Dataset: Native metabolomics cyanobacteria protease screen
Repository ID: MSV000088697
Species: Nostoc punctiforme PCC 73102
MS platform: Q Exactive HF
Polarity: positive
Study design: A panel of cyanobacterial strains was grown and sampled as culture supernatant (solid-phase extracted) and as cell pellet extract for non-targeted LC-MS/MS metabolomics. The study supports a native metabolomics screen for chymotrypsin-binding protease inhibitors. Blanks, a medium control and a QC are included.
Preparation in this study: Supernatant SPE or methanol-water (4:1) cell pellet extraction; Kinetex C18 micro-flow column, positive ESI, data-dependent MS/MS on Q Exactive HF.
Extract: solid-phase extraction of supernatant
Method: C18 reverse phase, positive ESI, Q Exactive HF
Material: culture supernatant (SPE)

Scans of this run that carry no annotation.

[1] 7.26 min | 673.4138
199.829/3, 217.749/10, 217.775/4, 303.340/3, 305.250/3, 445.244/4, 459.258/13, 497.343/19, 501.269/7, 503.284/7, 515.280/5, 631.449/3, 673.413/100

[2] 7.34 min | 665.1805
70.066/5, 73.907/8, 75.895/5, 76.019/6, 86.097/7, 162.033/5, 442.173/5, 475.129/9, 488.143/5, 491.124/5, 519.122/62, 547.150/6, 581.579/6, 589.167/11, 592.157/11, 665.181/100

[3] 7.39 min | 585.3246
62.032/5, 65.035/6, 151.980/5, 156.082/5, 220.183/14, 240.181/5, 303.322/6, 409.255/55, 437.812/5, 513.276/6, 585.324/100

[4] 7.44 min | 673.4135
86.097/5, 216.978/13, 217.003/7, 303.322/7, 497.342/14, 673.413/100

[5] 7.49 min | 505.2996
69.973/5, 74.097/8, 248.864/5, 263.172/12, 270.091/5, 271.094/8, 350.126/4, 385.145/4, 469.256/7, 475.287/11, 487.291/5, 505.301/100

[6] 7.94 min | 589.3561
91.002/3, 203.121/2, 217.083/16, 303.334/5, 413.287/24, 571.341/12, 589.355/100

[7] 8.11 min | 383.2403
55.055/8, 67.055/10, 74.097/15, 81.071/11, 85.065/21, 95.086/13, 98.050/8, 107.086/10, 109.102/12, 133.100/9, 135.119/9, 222.909/12, 321.241/11, 339.251/16, 383.237/100

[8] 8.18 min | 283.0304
69.071/6, 81.070/5, 83.049/3, 83.086/4, 95.086/4, 101.060/7, 107.086/4, 109.102/3, 121.101/4, 131.086/3, 133.101/3, 149.097/3, 191.143/3, 267.000/11, 268.978/100

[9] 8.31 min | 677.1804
67.926/6, 216.954/6, 248.748/6, 445.116/9, 504.138/10, 517.143/8, 527.128/8, 541.144/11, 543.123/27, 545.171/9, 554.144/10, 556.165/100, 574.175/10, 586.140/55, 599.148/31, 617.160/19, 659.167/38, 677.180/21

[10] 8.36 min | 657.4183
73.044/5, 109.106/5, 202.774/4, 275.693/4, 481.352/21, 657.418/100

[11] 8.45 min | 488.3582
57.071/12, 74.097/100, 113.758/3, 117.706/3, 175.651/3, 219.250/11, 219.526/3

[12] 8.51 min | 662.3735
59.029/4, 84.081/2, 178.084/2, 235.105/3, 237.121/5, 263.172/4, 265.116/6, 289.152/5, 346.173/3, 376.184/2, 457.276/2, 475.288/3, 487.287/2, 501.269/7, 505.300/21, 513.270/3, 531.279/100, 662.372/18

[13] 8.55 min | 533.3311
67.999/3, 263.173/15, 265.153/4, 327.747/3, 405.307/4, 503.316/14, 515.319/10, 533.332/100

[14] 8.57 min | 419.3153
57.071/51, 71.086/100, 74.097/14, 85.102/50, 114.889/7, 149.024/80, 216.908/42, 294.777/7, 303.324/14, 353.834/6, 353.894/7

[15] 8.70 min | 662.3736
59.030/4, 178.084/3, 235.105/3, 237.121/5, 263.173/4, 265.116/8, 289.153/6, 346.173/3, 348.189/2, 376.184/4, 457.277/3, 475.288/5, 487.283/3, 501.267/8, 505.300/25, 513.268/3, 531.187/4, 531.279/100, 662.372/23

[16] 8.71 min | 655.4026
86.097/4, 199.851/4, 218.228/19, 303.327/8, 313.071/4, 479.336/30, 655.404/100

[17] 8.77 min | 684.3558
107.868/6, 176.066/12, 257.204/7, 303.339/9, 368.155/10, 501.264/18, 531.280/100, 684.347/8

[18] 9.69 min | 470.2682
57.071/5, 74.097/50, 113.100/5, 127.033/7, 149.850/4, 153.049/10, 207.058/29, 253.064/100, 270.091/11, 294.092/8, 452.257/14, 470.266/34

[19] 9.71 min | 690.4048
178.083/3, 178.121/2, 263.138/2, 263.173/4, 265.152/7, 289.151/5, 293.147/5, 374.206/2, 376.222/3, 485.307/3, 503.318/6, 529.301/8, 533.330/25, 541.296/4, 559.309/100, 559.455/2, 690.402/21

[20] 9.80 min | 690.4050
115.951/5, 196.826/5, 216.965/37, 251.965/6, 303.341/6, 410.182/6, 429.299/6, 529.295/12, 533.330/20, 559.310/100, 609.044/6, 690.402/23

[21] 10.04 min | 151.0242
67.055/66, 69.929/29, 81.070/100, 93.070/36, 95.086/99, 105.071/50, 107.086/50, 109.065/70, 109.102/73, 123.081/58, 123.116/33, 128.020/43, 133.065/34, 151.025/71

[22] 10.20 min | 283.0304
67.055/6, 69.070/5, 81.071/8, 109.101/5, 121.034/4, 145.177/5, 177.899/4, 266.999/15, 268.978/100

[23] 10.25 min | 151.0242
67.055/33, 79.055/22, 81.070/66, 83.049/19, 93.070/43, 95.049/37, 95.086/61, 105.070/41, 107.086/36, 109.065/54, 109.102/48, 123.080/45, 123.117/49, 128.019/38, 133.101/43, 151.025/100

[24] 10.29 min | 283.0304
69.071/5, 81.070/5, 95.086/5, 107.086/4, 158.805/4, 266.999/10, 268.978/100, 270.960/5

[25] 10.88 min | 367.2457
67.055/9, 69.070/8, 74.097/9, 74.106/5, 81.070/16, 83.086/7, 85.065/10, 93.070/13, 95.050/7, 95.086/13, 121.101/8, 305.245/8, 323.255/9, 349.234/9, 367.245/100

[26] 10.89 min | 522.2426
55.935/5, 74.097/10, 207.010/27, 218.014/18, 225.020/21, 228.060/9, 241.067/13, 242.074/19, 244.055/6, 246.034/8, 257.064/6, 271.078/6, 272.087/7, 275.073/8, 277.088/5, 279.104/17, 287.074/5, 289.089/25, 290.096/22, 291.068/21, 293.083/5, 305.082/21, 307.099/12, 463.229/10, 489.212/4, 493.240/45, 504.236/5, 522.243/100

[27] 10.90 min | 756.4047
58.026/5, 65.077/4, 70.904/4, 207.010/7, 212.011/5, 242.075/6, 289.087/6, 290.095/7, 305.084/12, 307.101/6, 323.697/5, 442.945/5, 457.493/4, 493.241/14, 522.243/100

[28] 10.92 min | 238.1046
77.006/19, 95.016/36, 137.042/7, 155.052/10, 197.078/10, 215.089/100

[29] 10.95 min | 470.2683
57.071/7, 74.097/80, 107.060/2, 127.033/38, 138.037/5, 153.048/51, 154.032/4, 181.043/3, 199.054/3, 207.058/4, 224.084/18, 225.070/3, 253.064/15, 270.091/100, 271.075/8, 406.252/3, 452.257/29

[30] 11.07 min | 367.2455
67.055/5, 74.097/10, 85.065/5, 95.086/8, 107.086/4, 127.152/4, 170.089/4, 218.802/5, 218.823/13, 254.748/5, 305.246/5, 323.254/15, 367.246/100

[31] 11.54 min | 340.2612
57.071/12, 74.097/100, 98.985/38, 218.809/8, 218.835/7, 235.118/3, 303.339/4, 328.407/4

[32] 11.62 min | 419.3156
57.071/58, 71.086/100, 85.102/59, 149.024/84, 222.224/11

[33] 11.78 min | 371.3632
57.071/10, 73.047/38, 74.097/100, 91.058/78, 95.085/4, 147.065/4, 207.255/3, 217.808/15, 248.902/4, 268.978/9, 272.952/4, 285.009/47, 299.061/7, 355.069/8

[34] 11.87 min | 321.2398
69.070/11, 81.070/9, 95.086/13, 107.086/6, 109.102/8, 115.994/5, 135.118/7, 184.890/6, 250.970/5, 303.328/6, 321.238/100

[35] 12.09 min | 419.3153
57.071/64, 71.086/99, 85.102/51, 149.023/100

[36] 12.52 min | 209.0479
131.170/65, 203.938/71, 209.047/100

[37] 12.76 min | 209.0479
95.086/67, 115.840/44, 121.101/58, 203.939/48, 209.048/100

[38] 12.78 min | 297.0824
57.071/13, 69.071/9, 73.047/27, 81.070/13, 83.880/9, 91.058/21, 114.961/10, 225.041/17, 245.956/10, 265.019/13, 267.000/40, 281.050/14, 283.030/100

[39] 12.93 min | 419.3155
57.071/59, 71.086/100, 85.102/58, 115.902/6, 149.024/91, 216.086/5, 217.111/16, 217.137/18, 303.334/11

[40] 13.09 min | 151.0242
55.034/23, 61.038/28, 67.055/26, 81.070/50, 95.086/63, 100.025/35, 105.070/34, 107.086/25, 109.065/47, 111.107/23, 118.035/33, 123.081/26, 128.019/56, 151.024/100

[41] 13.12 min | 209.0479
53.523/47, 64.684/45, 67.334/57, 85.193/49, 97.577/50, 109.239/52, 141.542/55, 179.947/51, 209.047/100

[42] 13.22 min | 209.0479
55.013/69, 68.072/61, 190.842/74, 209.046/100

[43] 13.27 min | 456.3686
63.039/5, 150.846/5, 153.003/14, 155.019/18, 171.014/100, 197.066/36, 199.069/6, 202.910/5, 433.351/9

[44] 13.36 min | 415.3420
73.047/3, 91.058/8, 123.024/2, 134.109/2, 137.009/5, 149.072/2, 153.003/15, 155.019/23, 171.014/100, 181.071/4, 197.066/25, 273.214/2, 336.984/2, 344.977/7, 362.397/2

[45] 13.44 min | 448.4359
52.283/5, 57.071/14, 74.097/100, 86.176/6, 89.315/5, 90.606/6, 91.058/10, 224.340/9, 370.544/7

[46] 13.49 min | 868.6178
72.822/5, 74.097/100, 75.610/4, 217.531/10, 217.556/15, 303.316/5, 303.347/6

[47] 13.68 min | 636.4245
83.086/4, 228.153/4, 303.324/12, 396.214/17, 485.818/5, 512.560/5, 514.775/4, 636.424/100

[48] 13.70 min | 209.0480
66.893/45, 109.102/62, 209.048/100

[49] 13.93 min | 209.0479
62.978/83, 78.112/100, 209.047/93

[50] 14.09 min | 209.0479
95.085/78, 209.048/100

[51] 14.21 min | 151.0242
81.070/37, 95.086/33, 109.065/72, 123.081/34, 128.019/59, 146.030/48, 151.024/100
